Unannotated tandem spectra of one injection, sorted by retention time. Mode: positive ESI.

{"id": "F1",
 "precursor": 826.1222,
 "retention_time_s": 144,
 "mzs": [622.031, 188.071, 205.098, 204.087, 366.139, 274.093, 189.072, 623.042, 623.017, 126.061, 168.062, 292.094, 128.044, 156.075, 621.794, 265.109, 684.647, 139.059, 209.092, 347.090, 85.030, 138.054, 219.074, 634.331, 336.090, 125.990, 136.054, 158.025, 179.032, 676.284, 823.253],
 "intensities": [100, 44, 22, 17, 15, 13, 11, 10, 9, 7, 6, 4, 4, 4, 4, 4, 4, 4, 4, 4, 4, 4, 4, 4, 4, 4, 4, 4, 4, 3, 3]}

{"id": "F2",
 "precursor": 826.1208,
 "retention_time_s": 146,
 "mzs": [622.030, 188.071, 205.097, 623.034, 204.086, 146.055, 366.144, 274.096, 186.076, 138.059, 189.067, 126.061, 188.037, 292.096, 163.056, 168.065, 377.092, 168.023, 169.074, 208.070, 173.102, 756.277, 216.104],
 "intensities": [100, 41, 25, 14, 9, 7, 6, 5, 5, 4, 4, 3, 3, 3, 3, 3, 2, 2, 2, 2, 2, 2, 2]}

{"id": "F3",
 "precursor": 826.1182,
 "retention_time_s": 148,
 "mzs": [622.031, 188.069, 205.095, 623.034, 204.082, 138.057, 186.069, 274.078, 189.071, 191.057, 622.960, 199.073, 202.115, 357.110, 303.098],
 "intensities": [100, 50, 26, 20, 19, 7, 5, 5, 5, 5, 4, 4, 3, 3, 3]}

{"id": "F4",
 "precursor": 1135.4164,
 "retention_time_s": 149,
 "mzs": [274.091, 292.103, 366.139, 657.234, 204.087, 367.146, 275.094, 658.233, 293.102, 528.192, 454.151, 205.092, 1077.427, 167.031, 366.080, 883.849, 197.039, 292.056, 616.202, 256.080, 186.070, 455.158, 168.062, 126.057, 152.065, 731.265, 1078.439, 368.140, 819.271, 639.808],
 "intensities": [100, 76, 74, 50, 40, 16, 15, 14, 11, 9, 7, 7, 6, 6, 5, 4, 4, 4, 3, 3, 3, 3, 3, 3, 2, 2, 2, 2, 2, 2]}

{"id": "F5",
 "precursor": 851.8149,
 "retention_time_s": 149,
 "mzs": [274.092, 204.085, 366.137, 292.102, 275.095, 367.138, 168.065, 186.082, 229.149, 657.224, 215.055, 256.083, 276.095, 167.033, 138.057, 528.194, 230.157, 293.115, 407.165, 690.233, 657.294, 179.029, 140.073, 169.067, 233.148, 294.099, 455.160, 277.115, 110.036, 127.039, 287.048, 368.146, 625.272, 205.095, 232.160, 232.086],
 "intensities": [100, 67, 65, 53, 28, 24, 14, 13, 12, 11, 10, 9, 8, 8, 8, 8, 6, 6, 6, 6, 5, 5, 5, 4, 4, 4, 4, 4, 4, 4, 4, 4, 4, 4, 4, 4]}

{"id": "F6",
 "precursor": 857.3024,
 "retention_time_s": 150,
 "mzs": [204.087, 366.140, 163.059, 704.349, 274.087, 173.089, 145.048, 292.101, 528.196, 535.248, 367.139, 205.091, 705.349, 126.052, 454.211, 186.078, 274.138, 690.253, 532.255, 168.063, 431.206, 215.054, 657.241, 501.270, 706.351, 226.059, 221.028, 173.024, 218.919, 170.075, 528.121, 197.046, 235.109, 275.152, 167.948, 144.068],
 "intensities": [100, 40, 36, 22, 20, 19, 14, 13, 12, 12, 12, 10, 8, 8, 8, 8, 8, 7, 7, 6, 5, 5, 5, 4, 4, 4, 4, 4, 4, 4, 4, 3, 3, 3, 3, 3]}

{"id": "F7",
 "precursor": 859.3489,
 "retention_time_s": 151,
 "mzs": [204.085, 704.346, 366.140, 163.059, 173.091, 705.346, 325.112, 528.191, 274.090, 186.077, 532.258, 168.066, 454.216, 274.141, 292.104, 690.237, 205.090, 501.265, 367.144, 431.208, 145.047, 535.248, 127.036, 126.058, 138.053, 326.117, 535.746, 691.242, 329.187, 657.224, 91.040, 487.160, 616.275, 852.300, 706.355, 256.078],
 "intensities": [100, 53, 46, 43, 20, 20, 19, 16, 13, 12, 11, 11, 10, 9, 9, 8, 8, 7, 7, 6, 6, 6, 5, 5, 5, 5, 4, 4, 4, 3, 3, 3, 3, 3, 3, 3]}

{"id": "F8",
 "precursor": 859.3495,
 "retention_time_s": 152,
 "mzs": [204.086, 704.344, 163.059, 366.139, 528.192, 173.091, 705.344, 325.111, 454.216, 532.261, 168.065, 274.138, 205.088, 501.265, 367.143, 145.049, 690.244, 535.243, 454.719, 138.052, 706.351, 431.210, 852.300, 535.744, 186.074, 616.263, 691.254, 533.265, 455.222, 529.203, 275.140, 127.037, 329.182, 616.764, 735.340, 502.264],
 "intensities": [100, 64, 50, 48, 24, 23, 20, 19, 17, 15, 11, 11, 9, 9, 9, 8, 8, 7, 7, 7, 6, 6, 6, 5, 5, 5, 4, 4, 3, 3, 3, 3, 3, 3, 3, 2]}

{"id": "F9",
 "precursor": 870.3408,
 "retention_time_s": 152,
 "mzs": [204.086, 163.058, 366.141, 173.092, 704.349, 325.114, 726.338, 705.340, 509.148, 528.189, 168.064, 145.052, 186.077, 790.306, 852.284, 789.326, 347.092, 727.341, 274.143, 296.103, 691.251, 708.793, 166.066, 690.277, 791.341, 121.014, 502.271, 354.127, 164.063, 174.101, 789.797, 274.086, 588.273, 127.037, 367.131, 593.275],
 "intensities": [100, 73, 71, 59, 38, 30, 25, 18, 16, 15, 13, 12, 11, 10, 10, 10, 9, 9, 8, 7, 7, 7, 7, 7, 7, 6, 6, 6, 6, 6, 6, 6, 6, 6, 6, 6]}

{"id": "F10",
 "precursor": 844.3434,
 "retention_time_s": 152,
 "mzs": [204.086, 163.058, 704.348, 366.139, 173.090, 168.065, 705.342, 528.186, 532.258, 205.090, 325.114, 295.102, 186.081, 164.066, 706.358, 532.292, 145.052, 329.182, 822.280, 138.056, 367.158, 274.141, 454.214, 501.261, 274.097, 497.242, 331.165, 204.134, 704.202, 735.369, 387.214, 165.066, 529.200, 126.059, 145.001, 133.051],
 "intensities": [100, 68, 48, 41, 32, 29, 19, 16, 12, 11, 11, 9, 7, 7, 6, 6, 6, 6, 6, 6, 6, 6, 5, 5, 5, 4, 4, 4, 4, 4, 4, 4, 4, 4, 4, 4]}

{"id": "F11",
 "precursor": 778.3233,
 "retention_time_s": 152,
 "mzs": [204.087, 704.342, 163.061, 173.091, 366.140, 145.049, 501.267, 274.141, 168.065, 532.255, 186.081, 528.192, 138.058, 367.144, 705.349, 205.090, 126.055, 325.116, 533.263, 164.065, 535.248, 144.067, 705.301, 726.356, 169.070, 407.153, 91.042, 331.168, 231.104, 227.100, 437.204, 642.060, 86.031, 170.062, 329.177, 85.030],
 "intensities": [100, 28, 26, 24, 24, 16, 14, 12, 12, 10, 9, 9, 9, 9, 9, 8, 7, 6, 6, 6, 5, 4, 4, 4, 4, 4, 3, 3, 3, 3, 3, 3, 3, 3, 3, 3]}

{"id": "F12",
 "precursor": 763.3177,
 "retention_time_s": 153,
 "mzs": [204.087, 163.061, 173.091, 704.342, 366.139, 168.067, 126.056, 186.077, 532.258, 705.346, 274.141, 205.090, 431.212, 295.104, 138.056, 145.048, 501.264, 706.350, 533.260, 735.349, 454.711, 241.068, 329.177, 528.193, 454.214, 325.106, 367.137, 133.051, 368.136, 634.289, 535.261, 164.066, 704.255, 228.135, 206.091, 502.277],
 "intensities": [100, 50, 38, 36, 24, 18, 16, 16, 14, 12, 12, 12, 11, 11, 10, 10, 7, 6, 4, 4, 4, 4, 4, 4, 4, 4, 3, 3, 3, 3, 3, 3, 3, 3, 2, 2]}

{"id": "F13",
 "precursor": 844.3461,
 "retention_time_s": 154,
 "mzs": [204.085, 704.349, 163.058, 366.139, 186.078, 173.090, 205.088, 705.357, 295.096, 325.114, 528.193, 501.262, 138.056, 532.263, 274.139, 690.241, 168.063, 454.216, 145.046, 367.142, 164.062, 535.242, 368.143, 324.138, 778.817, 529.187, 326.114, 736.342, 206.091, 249.088, 431.228, 127.039, 763.332, 126.050, 498.185, 735.352],
 "intensities": [100, 57, 41, 38, 28, 28, 27, 23, 17, 14, 13, 12, 12, 11, 11, 11, 10, 10, 9, 9, 7, 7, 7, 6, 6, 5, 5, 5, 5, 4, 4, 4, 4, 4, 4, 4]}

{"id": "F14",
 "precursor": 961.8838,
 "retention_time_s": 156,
 "mzs": [368.126, 324.137, 369.133, 325.142, 307.110, 204.086, 370.128, 668.330, 209.088, 174.054, 326.141, 704.355, 852.307, 300.160, 274.102, 368.055, 528.203, 191.089, 407.171, 343.158, 374.137, 292.118, 85.031, 163.044, 359.120, 568.296, 168.069, 192.070, 160.047, 367.151, 514.169, 518.268, 853.279, 366.123, 610.295, 836.301],
 "intensities": [100, 67, 24, 19, 10, 9, 9, 7, 6, 5, 5, 3, 3, 3, 3, 3, 3, 3, 3, 2, 2, 2, 2, 2, 2, 2, 2, 2, 2, 2, 2, 2, 2, 2, 2, 2]}

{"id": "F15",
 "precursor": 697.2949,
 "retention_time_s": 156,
 "mzs": [204.085, 173.093, 324.132, 138.053, 168.062, 307.113, 368.126, 163.060, 274.137, 366.132, 532.278, 270.076, 126.058, 352.098, 501.270, 317.089, 145.047, 367.140, 316.080, 186.076, 298.071, 528.197, 325.141, 350.102, 290.137, 687.303, 205.084, 502.273, 84.042, 533.254, 228.139, 301.186, 431.218, 144.066, 329.166, 109.028],
 "intensities": [100, 48, 40, 26, 24, 22, 22, 22, 19, 19, 15, 12, 12, 11, 10, 10, 9, 9, 8, 8, 7, 7, 7, 7, 6, 6, 6, 6, 6, 6, 5, 5, 5, 5, 5, 5]}

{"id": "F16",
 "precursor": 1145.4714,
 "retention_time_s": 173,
 "mzs": [497.260, 204.083, 498.264, 821.347, 659.324, 1145.474, 499.228, 479.234, 823.364, 186.073, 203.102, 186.048, 168.063, 965.409, 461.245, 983.414, 366.146, 498.220, 499.266, 265.121, 229.069, 660.313, 274.089, 984.434, 497.167, 233.145, 822.375, 642.315, 234.146, 980.326, 329.021, 334.183, 823.283, 1036.379, 136.080, 163.055],
 "intensities": [100, 24, 21, 20, 15, 13, 11, 10, 9, 8, 8, 8, 8, 8, 8, 8, 8, 7, 7, 7, 6, 6, 6, 6, 6, 6, 6, 6, 5, 5, 5, 5, 5, 5, 5, 5]}

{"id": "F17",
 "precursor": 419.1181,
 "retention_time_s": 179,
 "mzs": [151.038, 207.061, 145.026, 152.043, 160.043, 152.066, 169.094, 141.017, 110.072, 112.113, 142.046, 185.104, 149.968, 177.051, 178.056, 84.046, 100.012, 143.086, 187.040, 289.117, 165.079, 259.101, 287.084, 175.086, 225.042, 171.072, 159.088, 166.098, 141.066, 175.121, 254.101, 240.112, 309.057, 120.079, 146.030, 330.166],
 "intensities": [100, 17, 14, 10, 7, 7, 6, 6, 5, 5, 5, 5, 4, 4, 4, 4, 4, 4, 4, 4, 4, 4, 4, 4, 4, 4, 3, 3, 3, 3, 3, 3, 3, 3, 3, 3]}

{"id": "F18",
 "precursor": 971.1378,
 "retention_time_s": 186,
 "mzs": [622.028, 350.117, 106.064, 192.046, 174.056, 623.029, 351.120, 160.042, 624.029, 191.081, 333.092, 175.057, 352.109, 211.069, 204.093, 107.069, 305.098],
 "intensities": [100, 69, 28, 22, 15, 15, 13, 11, 6, 6, 4, 4, 4, 4, 3, 2, 2]}

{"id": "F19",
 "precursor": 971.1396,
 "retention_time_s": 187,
 "mzs": [622.031, 350.117, 160.043, 106.065, 174.056, 192.047, 351.120, 623.033, 471.139, 204.086, 175.054, 624.054, 191.080, 312.098, 621.967, 211.073, 366.130, 139.063, 274.085, 305.090, 486.284, 177.055, 213.124, 329.090, 347.103, 231.043, 334.090, 126.054, 113.999, 333.085, 301.141, 186.073, 320.161, 344.102, 392.105, 192.092],
 "intensities": [100, 78, 34, 31, 24, 22, 17, 12, 12, 12, 9, 9, 8, 8, 6, 5, 4, 4, 4, 4, 4, 4, 4, 4, 3, 3, 3, 3, 3, 3, 3, 3, 3, 3, 3, 3]}

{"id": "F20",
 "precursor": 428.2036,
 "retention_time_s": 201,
 "mzs": [184.073, 215.138, 104.106, 86.097, 216.146, 124.999, 428.204, 185.080, 258.133, 116.070, 179.068, 242.044, 144.046, 186.114, 299.046, 325.103, 93.071, 188.111, 185.161, 227.122, 284.121, 112.077, 161.060, 272.128, 156.107, 164.058, 183.969, 248.111, 160.042, 253.111, 171.106, 256.137, 387.165, 186.076, 292.200, 138.065],
 "intensities": [100, 16, 15, 12, 9, 7, 5, 5, 4, 4, 4, 4, 4, 3, 3, 3, 3, 3, 3, 3, 3, 3, 3, 3, 3, 3, 3, 3, 3, 3, 2, 2, 2, 2, 2, 2]}

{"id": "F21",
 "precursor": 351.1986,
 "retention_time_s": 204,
 "mzs": [207.065, 175.041, 147.042, 176.043, 119.049, 110.071, 146.058, 192.099, 208.068, 225.093, 176.084, 141.106, 149.059, 177.047, 252.005, 116.053, 145.068, 147.093, 325.068, 91.048, 179.071, 128.958, 167.117, 130.028, 144.043, 196.046, 114.037, 146.091, 162.056, 192.045, 101.069, 191.111, 244.164, 278.134, 169.074, 206.013],
 "intensities": [100, 32, 21, 17, 15, 12, 11, 10, 10, 10, 10, 9, 9, 8, 7, 7, 7, 7, 6, 6, 6, 6, 6, 6, 6, 6, 6, 6, 6, 6, 6, 6, 6, 6, 6, 6]}

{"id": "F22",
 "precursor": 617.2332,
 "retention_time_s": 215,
 "mzs": [177.053, 265.155, 178.059, 149.058, 441.188, 116.070, 147.041, 146.031, 145.025, 247.118, 454.236, 205.109, 234.137, 181.107, 125.024, 291.163, 197.126, 199.140, 187.107, 117.034, 330.138, 162.037, 337.144, 436.100, 331.963, 132.086, 291.140, 164.043, 382.216, 81.038, 207.064, 326.067, 540.013, 215.144, 437.200, 102.057],
 "intensities": [100, 11, 11, 6, 6, 5, 5, 5, 5, 5, 5, 5, 4, 4, 4, 4, 4, 4, 4, 4, 4, 3, 3, 3, 3, 3, 3, 3, 3, 3, 3, 3, 3, 3, 3, 3]}

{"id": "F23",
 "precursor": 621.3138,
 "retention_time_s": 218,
 "mzs": [540.005, 477.988, 455.989, 177.053, 415.973, 558.019, 393.970, 116.072, 265.153, 295.162, 475.988, 120.078, 541.009, 413.986, 331.955, 323.159, 263.141, 293.145, 457.977, 145.025, 559.013, 178.058, 220.118, 151.038, 218.100, 222.096, 341.169, 313.180, 416.943, 456.988, 247.933, 329.957, 290.926, 470.233, 511.205, 333.955],
 "intensities": [100, 36, 28, 27, 25, 22, 16, 14, 12, 11, 11, 11, 10, 9, 9, 8, 7, 7, 6, 6, 6, 6, 6, 5, 5, 5, 5, 5, 5, 5, 5, 4, 4, 4, 4, 4]}

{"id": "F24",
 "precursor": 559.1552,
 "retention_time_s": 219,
 "mzs": [162.054, 190.050, 208.062, 146.058, 163.057, 191.053, 251.138, 177.059, 268.087, 116.070, 249.123, 209.048, 340.232, 316.082, 147.077, 127.035, 144.044, 147.060, 557.284, 259.110, 229.160, 172.044, 297.129, 220.098, 375.173, 331.080, 116.043, 265.167],
 "intensities": [100, 30, 21, 9, 9, 5, 4, 4, 3, 3, 3, 3, 3, 3, 3, 3, 3, 3, 3, 3, 3, 2, 2, 2, 2, 2, 2, 2]}

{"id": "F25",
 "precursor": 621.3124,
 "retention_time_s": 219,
 "mzs": [540.008, 477.988, 177.053, 558.024, 263.138, 475.996, 415.978, 265.153, 331.953, 393.975, 455.991, 413.984, 323.162, 541.005, 295.164, 207.064, 220.111, 120.081, 539.952, 289.948, 160.044, 361.199, 288.930, 496.000, 394.976, 218.100, 329.957, 178.057, 395.965, 470.233, 293.145, 309.944, 478.996, 411.983, 349.963, 333.946],
 "intensities": [100, 33, 29, 27, 26, 26, 18, 16, 14, 14, 14, 13, 12, 12, 10, 10, 9, 9, 8, 7, 7, 6, 6, 6, 6, 5, 5, 5, 5, 5, 5, 5, 5, 5, 5, 5]}

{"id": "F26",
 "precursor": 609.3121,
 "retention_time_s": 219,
 "mzs": [206.101, 263.137, 319.179, 116.068, 347.180, 177.057, 265.155, 120.081, 264.137, 343.086, 207.107, 367.073, 293.144, 282.144, 320.198, 251.150, 283.149, 133.055, 213.118, 266.164, 380.113, 231.113, 299.199, 183.150, 204.083, 162.034, 320.168, 329.059, 173.128, 244.165, 86.063, 136.073, 239.094, 129.105, 162.057, 299.132],
 "intensities": [100, 41, 28, 28, 23, 20, 15, 13, 13, 11, 11, 11, 10, 10, 10, 10, 9, 9, 9, 9, 8, 8, 8, 8, 8, 7, 7, 7, 7, 7, 7, 7, 7, 7, 7, 7]}

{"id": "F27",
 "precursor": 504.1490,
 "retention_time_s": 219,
 "mzs": [162.054, 190.049, 251.137, 116.072, 208.061, 177.053, 245.140, 145.027, 331.207, 132.067, 262.068, 163.060, 290.187, 147.118, 213.122, 148.113, 188.036, 273.162, 236.087, 314.667, 147.077, 227.114, 160.038, 203.176, 173.130, 313.067, 170.047, 314.132, 105.071, 317.178, 213.097, 175.037, 241.075, 193.115, 358.226, 86.123],
 "intensities": [100, 19, 17, 14, 13, 13, 11, 10, 9, 9, 9, 9, 8, 8, 8, 7, 7, 7, 7, 7, 6, 6, 6, 6, 6, 6, 6, 6, 6, 6, 6, 6, 6, 5, 5, 5]}

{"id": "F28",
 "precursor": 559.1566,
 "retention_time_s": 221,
 "mzs": [162.055, 190.051, 208.059, 146.068, 143.117, 221.124, 395.294, 163.039, 297.131, 249.123, 116.066, 396.298, 120.083, 217.082, 108.058, 329.172, 362.201, 268.086, 133.094, 249.099, 191.015, 396.196, 135.065, 172.051, 171.074, 147.081, 297.096, 348.218, 204.003, 252.134, 275.080, 281.120, 391.223, 241.147, 557.198, 317.179],
 "intensities": [100, 32, 17, 14, 12, 10, 9, 9, 8, 7, 7, 7, 7, 7, 7, 6, 6, 6, 6, 6, 6, 6, 6, 6, 6, 6, 6, 6, 6, 6, 6, 6, 6, 5, 5, 5]}

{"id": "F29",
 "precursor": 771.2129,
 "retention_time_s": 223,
 "mzs": [207.064, 369.120, 208.069, 705.189, 753.213, 651.180, 427.099, 409.088, 681.184, 263.132, 175.037, 283.072, 754.212, 735.197, 301.071, 615.152, 385.092, 331.139, 208.044, 191.069, 249.072, 717.184, 367.081, 217.050, 531.128, 307.056, 753.349, 337.073, 481.110, 633.158, 351.105, 313.065, 547.139, 391.068, 367.048, 463.124],
 "intensities": [100, 16, 12, 9, 7, 7, 6, 6, 6, 6, 5, 5, 4, 4, 4, 4, 4, 4, 4, 3, 3, 3, 3, 3, 3, 3, 3, 3, 3, 3, 3, 3, 3, 3, 3, 2]}

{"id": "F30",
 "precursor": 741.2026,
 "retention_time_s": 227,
 "mzs": [177.053, 339.107, 207.064, 178.056, 675.175, 621.158, 391.087, 379.078, 651.165, 531.119, 190.053, 705.182, 175.038, 321.102, 337.070, 622.159, 268.077, 147.074, 127.031, 349.074, 687.171, 337.154, 205.046, 279.078, 195.059, 263.139, 427.101, 120.082, 261.076, 340.099, 145.026, 179.066, 147.042, 511.143, 639.144, 367.079],
 "intensities": [100, 13, 12, 9, 8, 7, 7, 6, 5, 5, 5, 5, 5, 5, 5, 5, 5, 5, 4, 4, 4, 4, 4, 4, 4, 4, 4, 4, 4, 3, 3, 3, 3, 3, 3, 3]}

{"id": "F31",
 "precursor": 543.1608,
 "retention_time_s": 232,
 "mzs": [146.058, 174.054, 192.062, 147.059, 162.054, 190.045, 191.068, 297.221, 248.145, 208.060, 177.052, 156.122, 203.091, 239.177, 243.119, 179.128, 193.068, 235.083, 355.157, 271.154, 288.134, 175.023, 86.094, 229.151, 229.209, 85.030, 251.099, 255.110, 175.042, 363.110, 473.245, 91.058, 196.142, 318.090, 311.109, 132.081],
 "intensities": [100, 38, 22, 21, 20, 13, 13, 12, 11, 10, 9, 9, 9, 8, 8, 8, 7, 7, 7, 6, 6, 6, 6, 6, 6, 6, 6, 6, 6, 6, 6, 6, 6, 6, 5, 5]}

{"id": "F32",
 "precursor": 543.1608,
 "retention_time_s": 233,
 "mzs": [146.059, 174.055, 192.066, 162.054, 177.051, 147.060, 191.067, 269.131, 208.059, 193.074, 127.045, 320.202, 174.026, 297.228, 347.190, 148.046, 159.116, 128.051, 131.087, 239.169, 193.108, 414.208, 259.084, 105.068, 186.053, 218.073, 236.105, 188.033, 310.072, 321.220, 181.101, 216.062, 260.131, 112.112, 155.089, 333.090],
 "intensities": [100, 48, 28, 19, 16, 12, 11, 11, 10, 9, 8, 8, 7, 7, 7, 7, 6, 6, 6, 6, 6, 6, 5, 5, 5, 5, 5, 5, 5, 5, 5, 5, 5, 5, 5, 5]}

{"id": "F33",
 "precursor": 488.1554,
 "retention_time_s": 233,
 "mzs": [146.059, 177.053, 197.079, 217.132, 166.048, 192.066, 245.130, 174.053, 183.150, 147.061, 280.132, 86.096, 211.145, 133.064, 145.025, 283.157, 120.080, 377.175, 146.029, 265.153, 265.124, 110.070, 138.055, 151.108, 213.161, 293.131, 251.145, 116.070, 132.079, 193.074, 126.058, 141.102, 268.084, 296.177, 148.037, 223.145],
 "intensities": [100, 36, 22, 18, 15, 14, 12, 10, 10, 10, 9, 8, 7, 6, 6, 5, 5, 4, 4, 4, 4, 4, 4, 4, 4, 4, 3, 3, 3, 3, 3, 3, 3, 3, 3, 3]}

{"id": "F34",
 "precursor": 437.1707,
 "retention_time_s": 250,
 "mzs": [378.096, 349.074, 379.103, 420.147, 204.106, 147.045, 348.085, 421.146, 323.095, 311.092, 351.087, 316.040, 318.051, 437.169, 422.134, 306.060, 177.055, 380.097, 334.073, 163.090, 319.054, 362.061, 350.062, 363.080, 237.142, 135.093, 366.111, 193.100, 181.061, 245.104, 98.094, 145.030, 318.088, 346.068, 116.070, 274.083],
 "intensities": [100, 23, 21, 19, 13, 12, 9, 9, 7, 7, 7, 7, 7, 6, 6, 6, 6, 6, 5, 5, 5, 5, 5, 4, 4, 4, 4, 4, 4, 4, 4, 4, 4, 4, 4, 4]}

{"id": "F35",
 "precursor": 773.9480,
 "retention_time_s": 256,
 "mzs": [480.282, 481.285, 498.288, 215.139, 516.301, 482.277, 462.265, 499.306, 207.066, 463.270, 306.139, 464.281, 263.145, 381.225, 450.267, 500.308, 192.064, 190.050, 311.069, 213.128, 136.078, 177.058, 276.126, 278.163, 191.070, 127.034, 383.216, 205.055, 383.139, 233.154, 480.182, 227.128, 303.105, 333.140, 309.275, 336.106],
 "intensities": [100, 26, 24, 12, 11, 11, 10, 9, 8, 8, 7, 6, 6, 6, 6, 6, 5, 4, 4, 4, 4, 4, 4, 4, 3, 3, 3, 3, 3, 3, 3, 3, 3, 3, 3, 3]}

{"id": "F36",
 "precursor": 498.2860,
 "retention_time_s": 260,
 "mzs": [184.073, 126.022, 177.055, 337.250, 133.104, 145.102, 185.128, 185.077, 478.286, 104.109, 201.164, 227.139, 105.066, 213.168, 462.269, 300.135, 211.146, 151.110, 217.163, 133.029, 207.068, 159.120, 283.114, 109.102, 159.091, 187.109, 199.051, 228.057, 229.155, 135.085, 86.096, 197.090, 466.090, 116.052, 119.084, 210.155],
 "intensities": [100, 23, 11, 11, 9, 7, 7, 7, 7, 6, 6, 6, 6, 6, 6, 5, 5, 5, 5, 5, 5, 5, 5, 5, 5, 4, 4, 4, 4, 4, 4, 4, 4, 4, 4, 4]}

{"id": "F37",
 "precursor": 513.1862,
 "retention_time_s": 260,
 "mzs": [177.054, 145.029, 178.056, 126.023, 208.062, 337.254, 462.265, 159.116, 199.148, 144.081, 147.116, 173.134, 185.135, 183.115, 146.031, 187.109, 355.260],
 "intensities": [100, 28, 11, 9, 5, 5, 4, 4, 4, 3, 3, 3, 3, 2, 2, 2, 2]}

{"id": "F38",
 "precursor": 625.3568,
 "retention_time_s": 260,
 "mzs": [622.030, 623.031, 540.001, 477.995, 393.975, 558.019, 431.318, 125.094, 269.189, 331.954, 541.000, 415.975, 413.968, 143.107, 271.201, 475.998, 413.292, 267.175, 373.968, 457.984, 147.044, 255.151, 175.152, 351.969, 290.923],
 "intensities": [100, 36, 12, 9, 8, 6, 6, 5, 4, 4, 3, 3, 3, 3, 3, 3, 3, 3, 2, 2, 2, 2, 2, 2, 2]}

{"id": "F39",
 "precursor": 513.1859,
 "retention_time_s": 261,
 "mzs": [177.053, 145.028, 178.055, 227.146, 462.271, 337.253, 126.022, 159.115, 319.245, 149.060, 213.164, 209.134, 227.179, 208.066, 241.195, 191.100, 161.133, 211.151, 374.157, 89.039, 197.118, 117.035, 248.101, 187.149, 167.013, 169.099, 147.116, 185.134, 213.121, 353.258, 212.142, 179.051, 188.149, 309.238, 161.111, 215.133],
 "intensities": [100, 30, 21, 19, 15, 13, 12, 11, 11, 10, 9, 7, 7, 6, 6, 6, 5, 5, 5, 4, 4, 4, 4, 4, 4, 4, 4, 4, 4, 3, 3, 3, 3, 3, 3, 3]}

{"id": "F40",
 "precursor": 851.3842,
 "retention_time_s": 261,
 "mzs": [177.055, 265.152, 441.199, 411.190, 235.143, 412.197, 178.058, 442.199, 266.155, 147.043, 413.193, 248.129, 291.129, 236.145, 268.085, 207.060, 261.141, 261.109, 268.159, 441.148],
 "intensities": [100, 67, 34, 28, 18, 10, 9, 9, 7, 7, 5, 4, 4, 4, 3, 3, 3, 2, 2, 2]}

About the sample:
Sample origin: Mus musculus
MS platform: maXis
Preparation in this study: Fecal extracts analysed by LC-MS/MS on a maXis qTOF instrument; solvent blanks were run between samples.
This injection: material: feces; method: maXis qTOF, LC-MS/MS; treatment: antibiotics (ampicillin, vancomycin, neomycin, metronidazole) and bile acid gavage; time: week 2, t=0
Project: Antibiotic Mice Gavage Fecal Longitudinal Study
